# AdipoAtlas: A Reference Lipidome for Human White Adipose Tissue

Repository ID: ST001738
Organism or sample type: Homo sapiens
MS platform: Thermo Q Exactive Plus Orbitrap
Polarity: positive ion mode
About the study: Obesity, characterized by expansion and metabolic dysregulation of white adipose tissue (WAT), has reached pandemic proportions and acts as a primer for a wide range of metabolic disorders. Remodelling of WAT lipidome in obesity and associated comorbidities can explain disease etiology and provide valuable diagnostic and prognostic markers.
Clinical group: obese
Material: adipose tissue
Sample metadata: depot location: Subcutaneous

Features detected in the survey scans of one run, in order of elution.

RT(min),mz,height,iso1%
1.08,274.180,1.8e6,-
1.08,179.091,1.7e6,-
1.08,209.138,1.3e6,-
1.08,117.055,1.2e6,-
1.08,155.086,8.0e5,-
1.08,196.118,7.2e5,-
1.08,130.159,5.9e5,-
1.09,296.171,5.4e6,11
1.09,152.071,5.0e6,10
1.09,430.244,2.2e6,26
1.09,225.110,2.0e6,-
1.09,325.171,1.7e6,18
1.09,246.149,1.6e6,-
1.09,256.015,1.6e6,-
1.09,252.144,1.5e6,-
1.09,227.175,1.3e6,-
1.09,283.152,9.8e5,-
1.09,223.094,8.7e5,-
1.09,316.238,6.9e5,-
1.09,224.128,6.3e5,-
1.09,246.185,6.0e5,-
1.10,275.212,3.8e6,21
1.10,195.088,1.1e6,-
1.10,215.126,7.9e5,-
1.10,237.133,7.2e5,-
1.10,211.094,7.0e5,-
1.10,298.186,6.9e5,-
1.10,217.121,6.0e5,-
1.11,358.187,4.8e6,22
1.11,253.105,8.1e5,-
1.12,173.075,7.9e5,-
1.12,267.120,7.6e5,-
1.12,157.086,7.4e5,-
1.12,251.125,7.1e5,-
1.12,356.228,6.0e5,-
1.13,312.202,3.2e6,13
1.13,183.102,2.4e6,-
1.13,288.150,2.3e6,19
1.13,169.086,9.9e5,-
1.13,193.144,8.5e5,-
1.13,269.136,6.6e5,-
1.13,268.176,6.0e5,-
1.14,114.092,3.8e6,7
1.14,211.133,1.3e6,-
1.14,302.979,1.1e6,-
1.14,219.132,1.1e6,-
1.14,211.144,7.5e5,-
1.14,173.049,6.9e5,-
1.14,227.128,5.9e5,-
1.14,267.997,2.3e6,-
1.14,185.117,1.0e6,-
1.14,295.175,8.5e5,-
1.14,251.149,6.3e5,-
1.14,246.170,6.1e5,-
1.14,295.152,5.7e5,-
1.15,173.107,2.8e6,14
1.15,267.157,1.6e6,-
1.15,149.071,1.2e6,-
1.15,209.074,1.2e6,-
1.15,269.995,1.1e6,-
1.15,153.091,9.1e5,-
1.15,197.117,8.8e5,-
1.15,139.075,8.5e5,-
1.15,309.167,5.8e5,-
1.16,167.107,1.6e6,-
1.16,171.102,1.0e6,-
1.16,112.087,9.2e5,-
1.16,111.081,9.1e5,-
1.16,225.149,8.4e5,-
1.16,214.085,7.7e5,-
1.16,137.096,7.3e5,-
1.16,229.141,7.2e5,-
1.16,121.101,5.8e5,-
1.17,233.079,6.5e5,-
1.17,125.096,6.3e5,-
1.17,165.091,6.2e5,-
1.17,229.144,6.2e5,-
1.18,251.185,2.2e6,14
1.18,123.081,1.4e6,-
1.18,221.074,9.1e5,-
1.18,166.052,7.2e5,-
1.19,118.065,2.3e6,-
1.19,141.091,1.1e6,-
1.19,109.102,1.0e6,-
1.19,215.089,1.0e6,-
1.19,205.084,8.9e5,-
1.19,214.084,8.0e5,-
1.19,151.112,5.9e5,-
1.20,183.102,3.1e6,-
1.20,227.164,2.2e6,-
1.20,211.133,1.2e6,-
1.20,214.095,6.7e5,-
1.20,181.122,5.9e5,-
1.20,127.112,5.5e5,-
1.20,391.011,4.1e6,16
1.20,209.154,1.3e6,21
1.20,169.122,6.8e5,-
1.20,211.097,6.7e5,-
1.22,255.212,1.9e6,-
1.23,179.064,3.8e6,-
1.23,388.242,8.3e5,-
1.24,257.211,1.2e6,-
1.24,149.060,1.0e6,-
1.24,121.065,8.7e5,-
1.25,199.189,1.4e6,-
1.25,211.133,9.8e5,-
1.25,213.149,5.6e5,-
1.26,291.236,1.8e6,18
1.26,198.149,5.9e5,-
1.27,200.128,1.7e6,11
1.27,211.054,1.7e6,-
1.27,238.178,1.2e6,12
1.27,155.107,1.1e6,16
1.27,264.232,9.2e5,-
1.27,225.160,7.5e5,-
1.27,216.196,2.6e6,17
1.27,326.086,9.9e5,-
1.27,211.169,7.3e5,18
1.28,266.173,1.2e6,19
1.28,214.085,6.1e5,-
1.29,179.027,1.1e6,12
1.30,244.191,3.9e6,-
1.30,187.065,1.4e6,-
1.30,145.122,1.3e6,-
1.30,214.095,7.1e5,-
1.30,214.084,6.3e5,-
1.31,226.180,3.8e6,-
1.31,225.189,1.7e6,-
1.32,171.149,1.1e6,13
1.33,219.174,1.5e6,-
1.33,164.040,9.5e5,-
1.34,306.243,7.7e5,25
1.34,328.018,7.3e5,19
1.36,247.051,9.0e5,12
1.36,214.095,6.7e5,-
1.37,164.040,1.5e6,-
1.37,359.062,7.5e5,-
1.39,471.074,1.0e6,20
1.40,267.001,9.9e5,-
1.41,214.180,4.1e6,-
1.42,236.162,1.2e6,15
1.44,215.184,5.6e5,-
1.47,261.110,7.6e5,16
1.49,163.075,1.5e6,11
1.52,251.162,9.8e5,12
1.53,149.023,1.8e6,9
1.53,239.128,1.3e6,-
1.53,441.788,9.5e5,49
1.54,213.102,4.5e6,13
1.54,193.159,1.5e6,14
1.54,211.169,1.2e6,14
1.54,219.095,1.2e6,-
1.55,175.148,6.9e5,16
1.57,308.028,2.3e6,14
1.58,100.076,5.6e6,-
1.58,299.121,1.6e6,-
1.60,214.085,5.6e5,-
1.64,118.065,2.3e6,-
1.65,214.105,5.6e5,-
1.68,266.152,1.5e6,-
1.69,121.966,6.8e5,-
1.70,229.199,3.3e6,6
1.71,214.084,6.7e5,-
1.74,406.203,1.4e6,29
1.77,235.190,1.2e6,-
1.78,125.986,1.5e6,-
1.81,214.085,7.3e5,-
1.87,225.196,1.6e6,16
1.87,340.260,6.1e5,-
1.92,118.065,2.2e6,-
1.93,214.095,7.6e5,-
1.94,240.196,9.2e5,21
1.95,226.123,2.3e6,17
1.95,199.189,1.4e6,-
1.95,177.055,1.3e6,15
1.96,100.076,6.0e6,10
1.96,223.097,7.3e5,-
1.97,125.986,1.5e6,-
2.02,308.126,1.1e6,22
2.03,287.147,3.5e6,8
2.03,233.175,3.1e6,-
2.03,384.772,6.1e5,-
2.04,278.204,2.4e6,6
2.04,255.157,1.6e6,14
2.04,125.986,1.5e6,5
2.04,249.206,5.7e5,-
2.05,285.079,1.8e6,19
2.05,249.185,5.5e5,21
2.06,214.084,5.9e5,-
2.09,299.183,1.2e6,-
2.10,331.002,1.3e6,11
2.10,251.000,6.4e5,-
2.10,119.086,1.1e6,-
2.12,327.008,4.3e6,9
2.12,102.092,2.3e6,-
2.15,118.065,2.2e6,-
2.16,119.086,1.7e6,-
2.16,343.296,1.4e6,-
2.17,365.278,6.0e5,-
2.18,339.154,6.8e5,-
2.20,100.076,5.5e6,-
2.22,311.185,6.7e5,22
2.25,135.080,8.6e5,-
2.27,274.274,1.5e6,21
2.28,172.170,8.4e5,13
2.29,135.080,9.3e5,-
2.31,214.084,6.5e5,-
2.32,118.065,2.1e6,-
2.34,100.076,6.0e6,-
2.34,250.119,3.9e6,13
2.34,102.092,2.9e6,-
2.40,171.149,6.4e5,-
2.41,119.086,5.9e6,9
2.41,135.080,1.2e6,-
2.41,454.171,6.3e5,-
2.42,281.138,1.9e6,16
2.42,120.089,5.9e5,-
2.43,437.193,3.8e6,26
2.43,460.269,2.7e6,29
2.43,453.167,2.6e6,-
2.43,135.080,1.4e6,11
2.45,118.065,2.3e6,-
2.49,256.227,8.0e5,19
2.50,214.084,7.2e5,-
2.51,100.076,5.2e6,-
2.52,332.149,9.3e5,21
2.52,337.105,6.0e5,25
2.53,149.060,2.1e6,12
2.55,312.159,5.2e6,22
2.55,315.123,1.1e6,22
2.56,334.141,6.0e5,30
2.57,100.076,5.3e6,-
2.57,245.111,9.7e5,20
2.61,100.076,5.3e6,-
2.65,214.084,7.6e5,-
2.66,100.076,5.3e6,-
2.66,219.174,7.2e5,-
2.68,100.076,5.0e6,-
2.68,191.180,9.3e5,17
2.68,209.190,9.0e5,-
2.71,214.084,7.6e5,-
2.73,379.131,1.7e6,22
2.74,358.201,5.9e6,22
2.74,100.076,5.7e6,-
2.75,363.157,8.0e5,-
2.78,118.065,2.1e6,-
2.85,100.076,5.7e6,-
2.87,214.095,8.2e5,-
2.90,100.076,5.0e6,-
2.90,214.085,7.5e5,-
2.90,311.126,6.3e5,-
2.92,214.095,6.2e5,-
2.93,100.076,5.2e6,-
2.96,461.251,6.1e5,-
3.03,325.201,1.1e6,19
3.06,214.085,6.8e5,-
3.08,118.065,2.1e6,-
3.08,214.095,8.4e5,-
3.12,167.013,1.1e6,-
3.12,221.117,2.2e6,14
3.13,277.180,1.4e6,18
3.18,327.078,1.1e6,23
3.18,214.084,7.5e5,-
3.22,118.065,2.1e6,-
3.22,214.085,8.0e5,-
3.23,215.089,7.7e5,-
3.23,214.095,6.6e5,-
3.23,214.085,6.2e5,-
3.24,266.150,8.7e5,-
3.26,288.253,9.0e5,19
3.28,310.235,7.3e5,22
3.32,214.085,7.4e5,-
3.33,309.206,2.9e6,21
3.33,221.117,2.8e6,-
3.44,244.227,1.6e6,-
3.44,214.085,7.4e5,-
3.47,203.107,9.4e5,14
3.48,277.180,2.4e6,-
3.48,161.096,1.1e6,13
3.49,299.162,6.3e5,-
3.54,249.185,1.5e6,20
3.54,214.085,6.6e5,-
3.57,304.300,4.1e6,25
3.57,233.211,1.2e6,16
3.57,100.076,5.9e6,-
3.57,452.322,8.7e5,21
3.57,436.296,8.0e5,36
3.57,365.136,6.3e5,-
3.58,218.129,6.6e5,-
3.58,305.168,6.1e5,23
3.60,214.084,7.7e5,-
3.61,163.075,4.2e6,11
3.61,343.154,2.4e6,-
3.62,119.086,8.8e5,11
3.63,360.181,1.0e6,-
3.63,102.092,3.0e6,-
3.67,214.095,8.3e5,-
3.69,216.085,5.3e6,-
3.69,371.327,5.7e5,19
3.70,118.065,2.2e6,-
3.70,284.222,6.9e5,19
3.70,214.085,6.9e5,-
3.73,309.206,1.3e6,19
3.76,155.047,2.5e6,-
3.80,200.201,4.7e6,12
3.82,214.095,5.9e5,-
3.85,247.227,1.5e6,-
3.85,214.084,8.6e5,-
3.87,437.374,6.8e5,-
3.88,291.253,6.6e5,19
3.89,308.280,8.0e5,-
3.90,323.222,2.3e6,20
3.90,286.238,5.5e5,-
3.91,289.216,1.0e6,25
3.91,345.204,7.0e5,-
3.93,313.143,6.0e5,-
3.95,305.211,2.7e6,22
3.98,269.248,1.1e6,-
4.00,268.263,2.9e6,17
4.02,214.084,7.2e5,-
4.02,214.085,7.0e5,-
4.02,118.065,2.0e6,-
4.02,206.089,1.7e6,-
4.02,515.675,6.9e5,-
4.03,223.097,1.1e6,-
4.05,125.986,1.6e6,-
4.05,617.734,6.4e5,-
4.06,530.351,9.8e5,-
4.07,544.357,2.3e6,-
4.07,785.505,1.5e6,-
4.07,807.518,9.3e5,-
4.08,603.059,1.2e6,65
4.08,574.377,1.0e6,-
4.08,638.403,8.6e5,-
4.08,251.201,7.3e5,-
4.08,719.466,3.5e6,83
4.08,741.479,3.1e6,82
4.08,559.033,2.1e6,-
4.08,573.708,2.0e6,-
4.08,588.718,1.2e6,60
4.08,279.150,8.2e5,-
4.08,704.442,6.3e5,-
4.08,726.456,5.6e5,-
4.09,763.492,2.1e6,76
4.09,698.456,1.4e6,-
4.09,618.069,6.7e5,-
4.11,697.453,4.0e6,69
4.11,631.915,2.2e6,-
4.11,559.701,1.1e6,-
4.11,808.020,7.1e5,49
4.11,279.232,6.0e5,-
4.11,253.143,5.5e5,24
4.12,544.692,2.4e6,-
4.12,223.097,1.6e6,13
4.12,786.007,1.2e6,53
4.12,588.382,1.0e6,28
4.12,500.331,1.0e6,93
4.12,214.085,6.7e5,-
4.12,528.338,6.1e5,-
4.13,216.085,5.5e6,-
4.13,653.427,4.0e6,64
4.13,141.000,2.9e6,-
4.13,118.065,2.4e6,-
4.13,515.006,2.0e6,84
4.13,259.191,1.1e6,-
4.13,545.026,1.0e6,50
4.13,764.495,8.1e5,-
4.13,214.085,7.8e5,-
4.13,682.429,7.2e5,-
4.14,529.682,2.3e6,81
4.14,574.043,1.7e6,-
4.14,720.469,1.3e6,-
4.14,149.027,1.2e6,-
4.14,214.095,7.4e5,-
4.14,742.482,9.6e5,-
4.15,559.367,2.1e6,-
4.15,676.443,1.2e6,-
4.15,149.020,1.1e6,-
4.15,279.166,8.8e5,28
4.15,300.992,5.8e5,-
4.16,609.401,2.7e6,-
4.16,149.019,6.1e5,-
4.16,616.892,6.0e5,-
4.16,319.113,5.9e5,-
4.17,579.293,2.5e6,-
4.17,550.351,7.7e5,-
4.18,121.029,2.1e6,11
4.18,654.430,1.1e6,11
4.19,675.440,3.9e6,69
4.19,587.388,2.3e6,-
4.19,565.374,1.8e6,67
4.19,167.034,1.5e6,11
4.19,265.144,9.9e5,-
4.19,543.863,9.6e5,-
4.19,342.168,9.0e5,-
4.19,616.390,8.6e5,33
4.19,330.264,6.6e5,-
4.20,209.081,4.5e6,13
4.20,191.070,3.9e6,10
4.20,631.414,3.3e6,26
